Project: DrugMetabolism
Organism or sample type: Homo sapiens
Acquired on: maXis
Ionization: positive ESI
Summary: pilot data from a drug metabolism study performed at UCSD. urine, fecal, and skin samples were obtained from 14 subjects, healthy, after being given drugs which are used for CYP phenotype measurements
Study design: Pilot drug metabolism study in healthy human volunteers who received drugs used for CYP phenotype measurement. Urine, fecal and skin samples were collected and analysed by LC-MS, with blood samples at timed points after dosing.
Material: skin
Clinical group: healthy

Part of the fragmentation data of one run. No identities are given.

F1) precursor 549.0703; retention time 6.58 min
117.0894 100
175.1322 67
337.1041 49
262.2565 38
99.0772 37
233.1844 33
108.0839 33
280.2628 30
115.0719 27
87.0417 24
494.0081 23
166.1278 22
326.2982 22
363.3584 21
194.0804 19
195.1474 19
311.1649 19
101.0599 18
279.0006 18
282.2976 18
507.6199 18
547.4020 18
387.2380 17
398.3194 17
542.3926 16
254.2861 16
233.0799 15
275.1402 15

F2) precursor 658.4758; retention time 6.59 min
173.1523 100
185.1338 69
81.0247 66
115.1087 55
214.1531 50
243.1741 40
301.2194 35
117.0871 30
175.1329 27
272.1990 22
231.1989 21
487.3327 20
330.7356 19
337.1020 18
255.1561 17
232.2019 16
272.6981 16
429.3002 15
101.0918 15
495.2777 14
233.1730 13
347.2532 13
247.2468 13
157.1032 12
340.2327 11
260.1857 10
273.2110 10
269.1860 10

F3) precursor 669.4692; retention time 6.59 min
669.4672 100
667.5497 14
666.9955 4
173.1571 3
309.2633 3
309.2815 3
357.0602 3
552.3674 3
195.8003 3
215.1687 3
659.6477 2
667.4733 2
243.1636 2
620.4328 2
185.1207 2
645.0980 2
271.0470 2
316.8860 2
166.1278 2
330.2431 2
645.6174 2
647.9681 2
352.1425 2
665.9485 2
666.9512 2
175.1184 2
233.1770 2
258.0201 2

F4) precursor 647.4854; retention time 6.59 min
337.1064 100
338.1104 17
173.1522 16
117.0865 7
175.1272 6
115.1094 4
644.5356 4
174.1413 4
176.1334 3
203.1700 3
291.2256 3
157.1199 3
349.2569 3
139.0717 2
233.1675 2
108.0820 2

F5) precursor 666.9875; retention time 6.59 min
663.4532 100
664.4578 99
495.2665 62
439.2025 57
175.1287 51
666.9887 47
552.3322 42
608.3901 41
551.3246 38
325.2019 34
214.1561 31
173.1540 31
496.2705 30
99.0756 29
663.5616 27
117.0885 25
665.4843 25
272.2162 24
174.1565 24
597.2015 23
327.1116 22
664.5564 22
137.1045 20
290.1180 20
646.4566 20
607.3965 19
365.1606 18
495.3071 18

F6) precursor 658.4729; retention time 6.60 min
173.1506 100
214.1547 78
81.0259 43
243.1771 42
185.1329 39
115.1092 37
231.1929 37
174.1527 29
301.2206 24
175.1314 24
272.7008 23
233.1727 20
655.4955 19
159.1375 16
117.0871 15
495.2733 15
607.3790 14
249.2091 14
272.2002 14
311.2138 12
232.2008 11
551.3304 11
191.1621 11
281.2456 10
309.2247 10
428.2975 9
604.4034 9
89.0528 9

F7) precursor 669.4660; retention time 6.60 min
669.4657 100
667.5422 8
309.2729 5
667.5005 5
214.1541 3
244.1792 3
666.9894 3
325.1989 3
243.1761 3
173.1760 3
301.7167 3
365.1253 3
231.1825 3
173.1305 2
662.9528 2
117.0906 2
215.2097 2
538.7332 2
137.1031 2
255.1597 2
604.3646 2
608.0907 2
253.8432 2
662.0591 2
622.0136 2
658.9627 2
662.1802 2
666.6545 2

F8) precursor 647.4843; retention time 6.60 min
337.1057 100
117.0870 25
173.1525 17
338.1148 13
115.1079 13
644.5096 11
233.1711 9
175.1323 9
231.1589 5
645.5528 4
643.5055 4
645.4739 3
465.3430 3
99.0815 3
587.3892 3
225.1892 3
513.6279 3
312.0757 3
101.0657 3
337.7007 2
204.1489 2
311.2330 2
155.1085 2
179.0793 2
375.9502 2
87.0780 2
183.1003 2
348.0274 2

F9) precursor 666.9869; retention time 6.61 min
663.4539 100
551.3323 95
664.4575 86
666.9807 63
608.3961 42
495.2517 37
337.1038 30
607.3998 29
496.2673 27
552.3305 26
301.1983 24
438.1754 21
117.0838 20
311.2977 20
538.8211 20
175.1358 19
663.5504 19
160.1440 18
166.1241 18
299.1464 18
195.1512 18
214.1509 18
243.1718 18
315.0553 18
356.7883 18
590.2099 18
665.4749 18
233.1760 17

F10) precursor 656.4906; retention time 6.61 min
214.1553 100
173.1503 99
338.1097 91
185.1329 73
115.1093 71
175.1273 45
81.0267 33
371.2403 33
243.1741 31
233.1749 31
117.0867 28
231.1929 24
654.4453 22
339.1125 21
215.1567 18
487.3268 17
337.1067 17
174.1546 16
427.3103 15
503.3471 15
311.2063 15
369.2672 14
301.2247 14
272.1974 13
157.1174 13
99.0723 12
348.2834 12
108.0826 11

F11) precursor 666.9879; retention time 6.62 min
664.4493 100
663.4490 90
607.3885 87
551.3309 84
496.2621 75
666.9905 74
495.2643 72
173.1510 72
665.4686 63
365.1466 56
663.4966 47
553.3342 45
552.3437 42
551.2608 40
283.2612 36
439.2115 35
658.4668 35
117.0945 34
601.8768 34
608.4244 33
440.1967 32
610.6049 30
108.0828 29
159.1392 28
282.2516 28
602.7382 27
175.1309 25
503.3819 25

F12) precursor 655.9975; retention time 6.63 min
337.1051 100
338.1100 96
117.0894 72
214.1538 59
185.1367 47
339.1123 39
115.1091 36
173.1486 34
243.1740 28
301.2158 27
101.0919 18
429.2749 16
175.1331 16
369.2606 15
231.1974 14
545.3575 14
505.3370 12
411.3589 11
487.3272 11
653.4462 10
427.3128 10
81.0248 9
152.0758 9
543.3920 9
642.4432 9
99.1123 8
213.0413 8
233.0720 8

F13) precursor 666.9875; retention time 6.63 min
663.4465 100
607.3995 66
666.9893 61
551.3240 60
439.1946 53
663.4820 50
233.1659 50
608.3980 50
495.2751 49
496.2739 48
117.0937 39
664.4656 38
214.1557 37
234.1755 37
625.7039 36
173.1544 34
552.3317 30
360.0239 29
665.4745 29
365.1362 28
139.0479 21
170.9832 21
77.0621 20
91.0484 20
368.9559 20
537.7541 20
664.6985 20
329.0872 20

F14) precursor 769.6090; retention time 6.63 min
769.6138 100
767.6030 33
765.5789 9
194.9858 9
767.5490 8
267.0768 6
363.0653 6
423.1961 5
505.8747 5
159.1364 5
195.1485 5
81.0268 5
108.0804 5
173.0469 5
681.6296 5
127.1437 5
173.0774 5
179.1409 5
765.8781 5
765.6630 4
607.0875 4
309.2885 4
318.1638 4
414.2754 4
669.9622 4
712.5564 4
285.0331 4
309.2245 4

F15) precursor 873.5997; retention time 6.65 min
873.6063 100
871.5968 15
871.6715 13
281.2506 13
235.9033 11
370.7692 10
206.1416 10
554.3752 10
193.7736 9
760.0820 9
166.1278 8
737.4890 8
871.1389 8
264.1302 8
468.2992 8
499.0057 8
583.9032 8
641.4360 8
546.2945 7
623.4637 7
871.4822 7
308.1877 7
367.2976 7
523.3859 7
680.0071 7
805.5871 7
133.0797 7
173.0096 7

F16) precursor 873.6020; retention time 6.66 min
873.6028 100
871.6206 20
175.1297 11
337.1008 9
159.1315 8
679.4669 8
186.1201 7
157.1219 7
869.6602 7
680.4637 6
338.1027 6
870.6125 6
496.8465 6
240.2037 5
155.1040 5
418.2818 5
871.1136 5
830.9140 5
166.1307 5
865.1143 5
509.7993 4
207.1105 4
786.5829 4
243.1539 4
738.1807 4
476.8317 4
639.1956 4
872.0994 4

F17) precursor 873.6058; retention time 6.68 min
873.6009 100
871.1208 9
233.1707 8
244.1705 7
871.6174 7
215.1496 6
870.1193 5
99.0742 5
311.2938 5
274.1882 5
592.1338 5
117.0848 5
739.2847 4
525.8455 4
563.3837 4
766.5449 4
659.3628 4
87.0404 4
481.5648 4
732.9339 4
485.3482 4
622.4152 4
869.9059 4
213.1098 4
862.6074 4
871.5655 4
235.0982 3
554.8785 3

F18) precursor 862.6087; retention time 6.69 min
859.0841 100
175.1324 84
858.5735 75
117.0850 60
244.1660 59
273.1868 58
859.5764 58
360.2530 55
563.3734 54
302.2079 44
157.1200 43
157.1025 43
101.0926 40
621.4181 37
272.1782 35
186.1276 34
243.1596 32
679.4614 31
159.1378 27
795.5543 26
447.2971 23
99.0749 22
619.4113 21
115.0730 21
291.2150 21
860.5875 21
680.4523 20
603.4088 19

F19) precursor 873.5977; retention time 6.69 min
873.6017 100
186.1198 7
115.0701 5
870.1143 5
871.6947 4
99.0742 4
871.6096 4
737.5333 4
871.1216 4
215.1482 3
561.3286 3
822.7996 3
505.3211 3
869.6486 3
594.7232 3
291.2026 2
563.3562 2
870.6703 2
438.2940 2
685.2877 2
869.7318 2
389.2742 2
822.5692 2
870.5052 2
871.9326 2
761.3624 2
854.5869 2
371.1706 2

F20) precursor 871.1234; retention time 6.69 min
871.1281 100
737.4929 91
621.4135 89
505.3293 79
489.3297 72
244.1606 70
563.3768 68
447.2953 67
427.7847 61
672.2397 58
736.4741 58
313.1979 53
326.1428 53
270.0703 51
307.2199 51
476.3290 51
690.4529 49
99.0419 47
77.0348 46
157.9868 46
247.2028 46
449.9323 46
796.5782 46
868.6148 46
273.1822 44
298.0276 44
394.9076 44
550.4736 44

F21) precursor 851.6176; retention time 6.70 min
233.1719 100
175.1308 91
117.0870 75
262.1967 43
291.2153 40
101.0913 37
166.1256 25
108.0807 25
157.1197 23
349.2605 23
215.1631 18
271.1997 17
658.4730 16
137.1042 16
320.2367 15
367.2671 15
302.2071 15
847.6512 14
337.1042 14
425.3103 14
407.2854 14
291.7164 13
541.3937 13
99.0736 13
195.1467 12
204.1508 12
176.1320 11
287.1915 11

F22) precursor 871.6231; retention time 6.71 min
871.6221 100
621.4183 59
505.3345 31
795.5524 29
397.3532 28
738.4737 28
563.3792 25
869.6415 25
331.2323 25
366.7738 23
641.9496 23
862.6298 23
313.2008 22
253.1913 22
613.9397 22
339.0783 21
426.0868 21
679.4514 21
157.1003 20
234.1841 20
324.9652 20
380.2367 20
863.2000 19
337.1261 18
806.9316 18
565.0679 17
853.5897 17
117.0866 17

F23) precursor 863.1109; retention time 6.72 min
273.1852 100
859.0775 70
302.2073 64
215.1419 59
117.0875 58
186.1236 56
244.1670 48
447.3049 43
621.4205 42
563.3746 39
859.5786 38
99.0766 36
101.0912 35
157.1172 35
679.4596 33
505.3313 31
737.5048 31
853.5876 29
159.1350 28
235.1641 25
389.2632 25
175.1314 25
860.0804 24
506.3370 23
87.0391 22
445.2776 22
302.7078 21
331.7315 21

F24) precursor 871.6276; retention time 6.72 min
871.6271 100
621.4092 38
215.1440 30
738.5099 29
186.1229 26
117.0889 23
737.5057 23
795.5372 23
505.3330 22
409.3034 20
447.2915 19
679.4865 18
793.5246 18
331.7325 16
204.1487 15
233.1846 15
448.2898 15
476.3182 15
519.3154 15
523.3402 15
681.7063 15
869.6049 14
617.4755 14
438.2997 13
561.3611 13
414.2223 13
554.3691 13
679.4499 13

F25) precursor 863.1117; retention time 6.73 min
273.1859 100
244.1647 90
186.1224 73
233.1736 70
302.2101 58
215.1442 50
737.5034 48
859.0750 47
175.1300 47
389.2484 44
331.2304 42
447.2962 41
621.4222 39
117.0863 38
859.5873 37
157.1210 31
795.5338 31
679.4539 30
563.3701 28
101.0912 28
157.0977 27
505.3356 26
503.3162 26
87.0395 25
99.0779 22
853.5804 20
858.5944 19
145.1195 18

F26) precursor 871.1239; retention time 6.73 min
871.1311 100
679.4540 96
215.1483 76
621.4178 71
505.3310 61
506.3618 59
337.1012 58
505.3441 57
186.1342 56
99.0780 55
115.0717 55
853.5913 52
175.1313 51
313.1961 48
244.1615 44
737.5179 42
863.1165 41
590.3231 40
811.4478 39
320.1104 38
330.7497 38
869.6158 38
216.1449 37
113.0595 36
234.1861 36
838.3657 36
447.2960 35
387.2336 34

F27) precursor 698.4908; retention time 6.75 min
698.4837 100
337.1045 21
305.8645 10
695.4878 10
696.5206 10
583.8973 9
496.3083 9
694.9636 9
695.5433 9
371.2361 9
496.8343 8
389.2747 8
447.2913 8
438.2908 8
215.1389 8
267.1722 8
115.1077 7
248.0490 7
228.8137 6
273.2037 6
233.1677 6
696.0023 6
380.2480 6
239.2427 5
467.3160 5
108.0813 5
497.3541 5
409.2683 5

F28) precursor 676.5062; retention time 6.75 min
365.1368 100
337.1063 54
366.1398 15
117.0845 14
233.1762 5
338.1068 5
175.1312 5
99.0757 4
243.0583 3
243.0972 3
173.1556 3
115.1081 3
137.1032 3
174.1538 2
407.3018 2
195.1482 2

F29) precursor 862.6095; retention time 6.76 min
273.1865 100
244.1652 96
99.0773 45
175.1305 45
233.1746 43
302.2102 43
302.7089 42
117.0860 41
858.5864 41
331.2262 39
621.4190 39
679.4622 36
859.0867 35
186.1235 34
215.1455 32
101.0916 28
853.5873 27
371.2383 27
360.2460 25
563.3755 23
795.5347 22
505.3361 22
737.4973 21
859.5798 21
157.1189 20
447.3026 20
389.2487 20
407.3006 19

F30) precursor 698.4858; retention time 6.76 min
698.4899 100
696.0126 12
696.5143 10
267.1752 9
186.1259 7
115.0697 6
505.3502 6
286.8671 6
694.6086 5
695.2277 5
173.1595 5
262.1323 5
101.0907 5
694.5660 5
247.8319 5
437.2956 4
272.2060 4
97.0966 4
290.1189 4
309.2705 4
380.2445 4
661.4388 4
193.7697 4
375.9324 4
409.2661 4
177.1132 4
81.0293 3
342.8690 3

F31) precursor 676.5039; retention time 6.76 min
365.1366 100
337.1051 57
366.1418 16
338.1014 8
117.0899 7
215.1381 4
367.1376 3
175.1329 3
307.2627 3
365.0880 3
115.0731 2
333.2098 2
284.2754 2
173.1491 2
231.1616 2
291.2127 2

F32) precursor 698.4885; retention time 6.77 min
698.4862 100
496.8338 9
467.3117 7
695.7344 6
695.9956 6
175.1304 5
467.8091 5
695.4786 5
186.1200 5
429.2814 4
694.4304 4
176.1394 4
696.5106 4
380.2457 4
283.2549 3
409.2610 3
583.8893 3
244.1636 3
695.2303 3
233.1751 3
380.7478 3
185.1266 3
215.1432 3
427.3561 3
554.8700 3
377.1701 3
394.7935 3
695.5627 3

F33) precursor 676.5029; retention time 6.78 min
365.1369 100
337.1040 40
117.0887 10
366.1395 10
173.1502 7
175.1299 6
233.1763 6
115.0712 4
115.1094 4
338.1089 4
108.0818 4
465.3397 3
203.1666 2

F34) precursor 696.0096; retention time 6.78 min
186.1214 100
81.0254 76
273.1940 63
467.3086 50
693.5539 50
196.1381 49
117.0885 47
337.1016 44
447.2935 44
411.2850 40
233.1756 37
309.1061 35
427.9673 35
693.1863 35
247.8213 34
214.1543 33
693.1224 33
230.0671 32
438.2866 31
474.3265 31
115.1125 31
344.8744 31
340.9991 30
164.0482 28
175.1307 28
525.3611 28
686.3745 28
687.5008 28

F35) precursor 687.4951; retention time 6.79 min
173.1540 100
214.1539 96
117.0866 84
115.1092 78
175.1311 63
233.1758 53
81.0258 49
185.1316 49
99.0777 47
115.0711 42
108.0815 39
685.4429 39
231.1930 38
215.1491 36
301.2188 33
243.1745 32
195.1512 30
137.1029 28
87.0408 26
186.1239 26
118.0904 25
337.1018 23
166.1224 21
291.2163 19
289.2354 18
425.3064 17
447.2912 17
683.9656 17

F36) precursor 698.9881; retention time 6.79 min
698.9870 100
696.5179 8
283.2570 8
186.1194 6
117.0905 6
286.8594 6
697.0305 5
496.8075 5
695.2188 4
173.1542 4
371.2617 4
604.4796 4
244.1606 4
247.8340 4
115.0690 3
133.9701 3
356.9208 3
661.1503 3
696.0076 3
81.0266 3
115.1124 3
447.2984 3
175.1302 3
267.1725 3
467.2942 3
177.1202 3
189.1120 3
273.1880 3

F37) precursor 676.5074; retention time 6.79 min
365.1360 100
337.1043 45
233.1762 14
117.0895 14
366.1390 11
175.1305 11
115.1092 6
365.0956 6
173.1463 4
108.0803 3
118.0928 3
124.0791 3
195.8010 3
341.3407 3
338.1186 3
335.1704 3
465.3367 3
313.2138 2
101.0776 2
204.1505 2
115.0737 2
291.2148 2
349.2655 2
87.0440 2
176.1249 2

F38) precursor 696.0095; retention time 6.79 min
695.9991 100
337.1045 79
99.0762 74
380.2386 62
157.1008 57
467.2993 56
231.1933 53
693.5293 51
206.1404 49
227.2013 49
409.2652 45
244.1713 43
233.1791 42
554.4321 42
291.2192 41
247.8252 39
691.6109 38
115.1058 36
301.6945 36
375.9222 36
101.0913 35
157.1205 35
621.4258 35
427.3402 34
516.3831 34
389.2503 32
693.6193 32
115.0829 31

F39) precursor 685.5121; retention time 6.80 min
175.1298 100
214.1545 77
173.1517 68
117.0876 67
81.0252 45
108.0835 44
115.0715 35
115.1065 35
137.1060 34
185.1299 29
233.1756 29
99.0764 26
101.0930 26
87.0398 24
231.1959 23
683.4677 19
176.1288 19
166.1276 17
301.2201 16
367.1489 16
330.2481 15
206.1396 15
243.1763 15
204.1528 12
215.1491 12
349.2849 12
174.1531 11
195.1459 11

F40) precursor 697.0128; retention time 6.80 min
173.1492 100
438.2907 98
693.5587 81
115.1064 65
695.4733 61
247.8276 59
554.3576 50
175.1324 46
245.1715 46
695.0042 44
286.8561 43
695.2383 42
409.2642 40
380.2485 35
342.7260 34
407.3350 34
228.8163 33
321.1999 33
409.7897 33
357.1332 32
661.3112 32
693.5079 32
235.1601 31
365.1280 31
637.7446 31
694.5781 31
467.7946 30
467.3099 29

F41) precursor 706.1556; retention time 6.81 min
365.1367 100
706.1512 33
366.1416 19
175.1312 8
233.1688 7
117.0836 6
700.8871 5
367.1453 5
283.2551 5
173.1562 5
367.0944 5
284.2639 4
702.5486 4
99.0776 4
137.1018 4
108.0820 4
554.8601 4
403.2397 4
409.2745 4
454.9662 4
505.3389 4
668.1440 4
224.1756 3
496.3279 3
87.0378 3
497.3531 3
193.7699 3
404.1274 3

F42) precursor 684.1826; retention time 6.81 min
117.0878 100
365.1329 58
175.1327 55
233.1724 47
337.1010 45
366.1356 45
681.5523 45
367.1417 43
682.5614 39
338.1044 37
137.0998 35
173.1513 35
115.1121 25
101.0898 24
339.1168 22
115.0739 21
291.2150 21
157.1186 21
214.1583 20
174.1450 19
204.1536 19
176.1346 18
243.1800 18
206.1398 16
289.2444 15
166.1241 15
621.4458 14
177.1382 13

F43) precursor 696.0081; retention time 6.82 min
696.0072 100
117.0855 93
438.2920 85
380.7559 65
525.3527 64
273.8772 54
467.3130 54
175.1298 53
496.3300 53
214.1547 52
389.2771 50
380.2466 49
115.0681 48
173.1508 46
514.7264 46
693.5552 39
121.0970 36
235.1466 36
185.1320 35
195.8021 35
670.4047 35
203.0824 32
227.1987 32
676.6266 32
115.1075 31
220.1983 31
387.2343 31
670.9750 31

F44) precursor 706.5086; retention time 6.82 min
365.1357 100
366.1349 19
117.0881 8
247.8288 7
283.2624 6
115.1091 6
299.1597 5
267.1686 5
525.3340 5
496.3330 4
448.2597 4
186.1197 4
702.5473 4
108.0861 4
284.2701 4
439.2958 3
583.6533 3
583.8819 3
690.9586 3
703.5332 3
383.2559 3
423.3013 3
620.8940 3
700.5649 3
175.1380 3
291.2259 3
349.1860 3
583.3903 3

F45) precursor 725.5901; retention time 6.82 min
725.5997 100
663.4481 46
664.4513 23
685.4464 20
607.3807 16
608.3879 15
309.2855 11
551.3311 8
686.4377 8
101.0895 6
271.1955 6
708.6675 6
419.2034 6
379.0045 6
495.2670 6
397.1910 6
621.0414 6
369.1319 5
427.2990 5
439.2030 5
235.1309 5
366.1919 5
615.5547 5
664.5268 5
337.1082 5
601.3372 5
665.4681 5
723.5953 5

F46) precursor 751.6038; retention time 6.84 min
751.6078 100
108.0831 19
137.1048 17
447.3018 17
244.1797 15
204.1653 12
269.0440 11
331.2397 11
233.1741 11
117.0866 10
273.1859 10
749.1264 10
330.1853 10
302.2072 9
214.1409 9
749.5225 9
327.2903 9
166.1244 9
331.2043 9
407.2197 9
370.7353 8
395.9538 8
177.1612 8
313.1118 8
255.2139 7
309.2769 7
193.1486 7
215.1416 7

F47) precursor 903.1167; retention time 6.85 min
903.1227 100
901.6148 48
899.6639 17
117.0867 13
121.0998 11
900.1055 10
206.1357 9
215.1437 8
398.7700 8
900.1379 8
381.9256 8
564.3746 8
639.0533 8
900.6107 8
901.2228 8
573.4170 7
282.2514 7
589.4609 7
177.1228 7
899.6139 7
83.0745 6
197.1881 6
899.7428 6
133.0833 6
250.0993 6
607.5854 6
617.5099 6
621.4199 6

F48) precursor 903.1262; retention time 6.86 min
903.1298 100
901.6094 42
900.1380 33
233.1750 25
447.2950 16
899.6434 13
175.1333 12
322.2204 11
273.1931 10
288.9956 10
481.7521 10
795.5430 10
901.1575 10
737.5054 9
215.1624 9
476.3254 9
533.3547 9
900.6389 8
146.1107 8
186.1170 8
385.1991 8
899.9623 8
195.8049 7
592.4264 7
621.4356 7
679.4664 7
99.0716 7
264.1794 7

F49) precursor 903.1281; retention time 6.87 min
903.1232 100
900.6490 16
901.6230 16
900.1470 13
563.3846 9
679.4697 6
899.6257 6
157.1221 4
317.8795 4
546.3499 4
322.2239 4
375.9443 4
881.0770 4
243.1584 4
610.4175 4
137.1005 3
357.7765 3
414.9758 3
175.1362 3
899.9557 3
111.0121 3
589.4807 3
738.4977 3
796.5845 3
302.2074 3
302.7108 3
329.2953 3
233.1567 3

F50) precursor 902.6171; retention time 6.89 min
902.6232 100
900.1422 8
389.2571 7
796.5406 6
679.4597 6
900.6500 6
899.6138 6
186.1200 5
115.0744 4
273.1879 4
215.1361 4
853.5749 4
99.0758 3
117.0887 3
898.7128 3
234.1807 3
118.0956 3
166.1303 3
563.3791 3
900.5612 3
534.8780 3
232.1122 2
331.2278 2
357.2000 2
603.6147 2
302.7073 2
330.2174 2
619.5022 2

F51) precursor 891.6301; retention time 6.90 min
302.2089 100
888.0972 82
175.1312 71
563.3766 67
273.1860 62
244.1657 53
186.1225 49
117.0868 45
795.5510 44
331.2254 42
360.2484 41
679.4612 41
101.0923 40
737.4846 40
99.0761 37
215.1476 35
273.6940 35
215.1609 34
888.6089 34
621.4178 34
887.6047 33
233.1761 32
157.1199 30
302.7082 30
853.5954 30
331.7306 29
505.3329 28
447.2939 26
